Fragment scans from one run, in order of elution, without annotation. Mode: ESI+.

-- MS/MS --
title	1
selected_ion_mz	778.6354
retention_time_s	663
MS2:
86.0965 ... 6%
146.9812 ... 4%
184.0721 ... 100%
226.9520 ... 5%
251.1243 ... 4%
253.1037 ... 4%
355.0688 ... 4%
409.2103 ... 6%
481.2381 ... 6%
639.4928 ... 5%
640.5065 ... 7%
721.4860 ... 5%
723.4774 ... 6%
775.5505 ... 4%

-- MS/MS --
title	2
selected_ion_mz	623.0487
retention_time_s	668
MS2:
193.0819 ... 14%
197.0765 ... 9%
226.9496 ... 9%
289.9375 ... 9%
291.9390 ... 10%
292.9186 ... 11%
309.1664 ... 8%
317.0940 ... 9%
329.9590 ... 9%
393.9726 ... 16%
403.1864 ... 8%
413.9766 ... 19%
415.9746 ... 13%
455.9896 ... 18%
457.9784 ... 17%
475.9868 ... 8%
477.9917 ... 19%
540.0046 ... 100%
541.0070 ... 15%
558.0143 ... 39%
621.3643 ... 12%

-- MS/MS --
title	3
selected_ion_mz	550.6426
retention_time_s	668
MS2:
123.0399 ... 59%
191.0282 ... 68%
223.0948 ... 73%
295.1527 ... 59%
307.1516 ... 68%
351.1758 ... 68%
548.2694 ... 100%

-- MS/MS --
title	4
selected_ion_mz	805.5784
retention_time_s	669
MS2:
86.0958 ... 10%
123.0374 ... 6%
125.0005 ... 7%
146.9815 ... 21%
184.0719 ... 100%
185.0738 ... 6%
197.0802 ... 4%
291.1490 ... 5%
603.5358 ... 4%
621.4790 ... 16%
622.4902 ... 11%
625.5180 ... 16%
626.5275 ... 4%
627.5394 ... 4%
628.6144 ... 4%
637.4186 ... 4%
745.4778 ... 19%
746.4619 ... 7%
749.5080 ... 20%
750.5038 ... 8%
751.5121 ... 3%

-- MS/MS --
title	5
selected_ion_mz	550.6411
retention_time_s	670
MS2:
164.0809 ... 43%
193.0777 ... 43%
195.0927 ... 44%
221.1147 ... 49%
223.0939 ... 45%
237.1080 ... 90%
251.1222 ... 58%
323.1097 ... 46%
451.1987 ... 51%
547.3322 ... 100%
548.3492 ... 56%

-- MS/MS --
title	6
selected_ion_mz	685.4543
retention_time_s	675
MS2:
685.4351 ... 100%

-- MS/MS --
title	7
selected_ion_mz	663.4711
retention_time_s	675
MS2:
209.0731 ... 4%
226.9420 ... 5%
307.1091 ... 3%
351.1805 ... 3%
439.2045 ... 23%
440.1977 ... 4%
495.2664 ... 100%
496.2695 ... 31%
497.2687 ... 4%
551.3317 ... 74%
552.3280 ... 23%
553.3297 ... 8%
607.3896 ... 34%
608.3963 ... 8%
609.3948 ... 3%

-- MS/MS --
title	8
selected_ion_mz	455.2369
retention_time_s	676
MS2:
62.9810 ... 10%
64.9765 ... 10%
80.9477 ... 24%
90.9755 ... 38%
121.0634 ... 20%
123.0397 ... 44%
132.9863 ... 11%
137.0599 ... 18%
148.9805 ... 10%
158.9664 ... 12%
175.0321 ... 12%
179.1038 ... 14%
181.0836 ... 15%
184.8903 ... 18%
187.0344 ... 100%
188.0387 ... 25%
191.0676 ... 11%
193.0828 ... 11%
197.0807 ... 13%
205.0851 ... 13%
209.0780 ... 35%
216.9192 ... 12%
218.9149 ... 10%
223.0947 ... 15%
237.1116 ... 17%
249.1098 ... 10%
251.1255 ... 14%
267.1179 ... 16%
277.1374 ... 9%
311.1461 ... 14%
323.1472 ... 17%
326.1737 ... 10%
341.1908 ... 9%
395.2012 ... 11%
453.2374 ... 28%
453.3208 ... 23%

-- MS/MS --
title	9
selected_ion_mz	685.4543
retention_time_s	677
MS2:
685.4359 ... 100%

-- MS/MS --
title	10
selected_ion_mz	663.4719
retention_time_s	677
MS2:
107.9650 ... 2%
123.0394 ... 2%
223.0895 ... 2%
383.1377 ... 3%
439.2033 ... 25%
440.2065 ... 7%
495.2664 ... 100%
496.2693 ... 27%
497.2796 ... 4%
551.3278 ... 73%
552.3302 ... 32%
553.3337 ... 5%
607.3898 ... 32%
608.3917 ... 15%
609.4053 ... 7%

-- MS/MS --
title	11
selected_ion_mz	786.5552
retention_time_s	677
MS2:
86.0948 ... 3%
122.0958 ... 30%
124.0284 ... 3%
124.0858 ... 100%
124.9974 ... 3%
125.0891 ... 8%
184.0719 ... 74%
185.0769 ... 3%
383.2069 ... 2%
412.1923 ... 2%
495.2634 ... 8%
496.2701 ... 6%
551.3285 ... 20%
552.3272 ... 9%
553.3324 ... 4%
607.3919 ... 42%
608.3947 ... 14%
609.3928 ... 6%
663.4549 ... 40%
664.4521 ... 16%
665.4518 ... 6%
665.5144 ... 4%
782.5706 ... 3%
783.5720 ... 3%
784.5990 ... 3%

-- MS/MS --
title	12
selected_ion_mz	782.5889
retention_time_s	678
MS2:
116.1036 ... 3%
122.0954 ... 46%
124.0863 ... 100%
124.9947 ... 3%
125.0897 ... 10%
177.0954 ... 3%
184.0714 ... 96%
185.0811 ... 3%
271.1256 ... 3%
459.9658 ... 3%
495.2675 ... 6%
496.2634 ... 3%
551.3304 ... 24%
552.3275 ... 9%
597.4940 ... 7%
607.3292 ... 3%
607.3896 ... 25%
608.3955 ... 7%
663.4526 ... 27%
664.4596 ... 16%
779.4277 ... 3%
780.5468 ... 6%
780.6385 ... 3%

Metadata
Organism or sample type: Homo sapiens
Instrument: maXis
Preparation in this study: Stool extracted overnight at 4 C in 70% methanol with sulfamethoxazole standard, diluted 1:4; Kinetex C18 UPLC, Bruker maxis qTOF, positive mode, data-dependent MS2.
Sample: material: blood serum; clinical group: inflammatory bowel disease
Dataset: IBD 200 Human Fecal and Serum Samples 020520
